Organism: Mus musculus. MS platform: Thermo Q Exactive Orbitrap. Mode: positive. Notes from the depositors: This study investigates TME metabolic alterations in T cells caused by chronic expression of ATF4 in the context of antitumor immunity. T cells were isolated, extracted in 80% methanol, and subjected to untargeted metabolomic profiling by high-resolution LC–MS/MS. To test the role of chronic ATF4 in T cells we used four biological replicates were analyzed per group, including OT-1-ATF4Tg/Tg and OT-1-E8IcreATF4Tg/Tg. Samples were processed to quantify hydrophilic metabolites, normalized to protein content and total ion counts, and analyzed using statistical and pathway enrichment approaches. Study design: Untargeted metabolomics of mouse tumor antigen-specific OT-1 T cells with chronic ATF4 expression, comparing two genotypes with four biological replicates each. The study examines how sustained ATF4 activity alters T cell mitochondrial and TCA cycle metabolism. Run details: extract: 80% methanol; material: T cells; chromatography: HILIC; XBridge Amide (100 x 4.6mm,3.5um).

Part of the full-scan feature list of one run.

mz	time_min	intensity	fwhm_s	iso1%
228.1704	5.00	2.2e4	10	-
146.1288	5.00	2.2e4	17	-
196.1079	5.00	2.1e4	12	-
552.6073	5.03	2.7e5	61	45
431.1283	5.03	1.8e5	29	28
100.0392	5.03	3.3e4	92	-
758.6016	5.03	2.8e4	36	-
268.1652	5.03	2.6e4	41	-
191.0812	5.03	2.5e4	38	-
212.1642	5.03	2.3e4	14	-
65.0192	5.03	2.3e4	29	-
336.1924	5.03	2.2e4	29	-
451.2256	5.05	4.3e5	37	25
414.2146	5.05	3.3e5	12	25
415.1545	5.05	9.3e4	29	-
289.1864	5.05	5.6e4	58	-
270.3152	5.05	5.1e4	20	-
393.1456	5.05	5.1e4	20	-
703.5717	5.05	4.5e4	36	-
261.1231	5.05	4.2e4	99	-
785.3350	5.05	3.8e4	27	-
508.5807	5.05	3.6e4	34	-
768.4216	5.05	3.6e4	22	-
759.5687	5.05	3.6e4	26	-
180.0765	5.05	3.0e4	59	-
580.4051	5.05	2.8e4	39	-
186.0873	5.05	2.7e4	14	-
246.0985	5.05	2.6e4	55	-
198.1599	5.05	2.3e4	17	-
158.1539	5.05	2.1e4	9	-
118.0820	5.08	8.7e4	27	-
228.1340	5.08	6.7e4	250	-
126.0660	5.08	4.4e4	444	-
195.0762	5.08	3.5e4	95	-
214.1411	5.08	3.2e4	29	-
580.6377	5.08	2.0e4	12	-
104.1069	5.11	1.4e5	32	-
166.0811	5.11	6.8e4	10	-
251.1500	5.11	5.8e4	113	-
195.1492	5.11	2.7e4	14	-
132.0969	5.17	4.1e5	39	-
132.1059	5.17	3.4e5	14	-
118.0896	5.17	8.4e4	87	-
83.0577	5.17	6.2e4	31	-
173.1395	5.17	2.4e4	31	-
157.1698	5.17	2.0e4	20	-
131.1293	5.20	1.1e5	94	-
288.2528	5.20	5.7e4	48	-
840.5698	5.20	5.4e4	22	-
166.0787	5.20	5.2e4	42	-
332.3304	5.20	5.0e4	7	-
298.3463	5.20	2.8e4	44	-
269.1070	5.20	2.5e4	42	-
340.3929	5.22	5.4e5	10	24
82.0525	5.22	3.4e5	87	-
790.5565	5.22	3.4e5	24	46
880.5875	5.22	1.1e5	15	38
762.5249	5.22	9.7e4	19	36
854.5710	5.22	4.0e4	24	-
156.0419	5.22	3.7e4	102	-
368.4242	5.22	3.4e4	9	-
815.6948	5.22	3.2e4	14	-
814.5553	5.22	3.2e4	10	-
200.2372	5.22	2.7e4	12	-
812.5387	5.22	2.5e4	26	-
312.3618	5.28	1.1e5	10	26
788.5400	5.28	4.1e4	20	-
80.0368	5.28	2.6e4	71	-
818.5855	5.28	2.2e4	10	-
414.2145	5.31	4.5e5	7	21
394.2886	5.31	3.0e5	7	-
434.3115	5.31	1.5e5	12	-
398.2401	5.31	1.1e5	7	-
882.6032	5.31	9.4e4	15	57
304.1666	5.31	7.6e4	25	-
123.0791	5.31	5.9e4	122	-
445.2325	5.31	3.7e4	17	-
132.1429	5.31	3.1e4	26	-
409.1426	5.31	3.1e4	19	-
476.4064	5.34	1.4e5	12	28
565.4533	5.34	4.5e4	10	-
326.3775	5.34	4.5e4	10	-
168.0653	5.34	4.3e4	37	-
522.5962	5.34	3.0e4	49	-
192.0394	5.34	2.9e4	114	-
256.2995	5.37	1.1e5	10	-
140.0687	5.37	4.7e4	19	-
161.9927	5.37	4.6e4	119	-
166.0933	5.37	3.6e4	19	-
118.1225	5.37	2.3e4	32	-
272.1852	5.39	1.5e5	19	13
148.9609	5.39	1.1e5	46	-
270.3152	5.39	4.8e4	8	-
207.1852	5.39	3.8e4	27	-
316.9194	5.39	2.9e4	32	-
220.9973	5.39	2.8e4	17	-
104.0528	5.39	2.1e4	36	-
205.0235	5.42	3.3e4	34	-
261.2323	5.42	3.0e4	15	-
524.3705	5.45	3.0e4	14	-
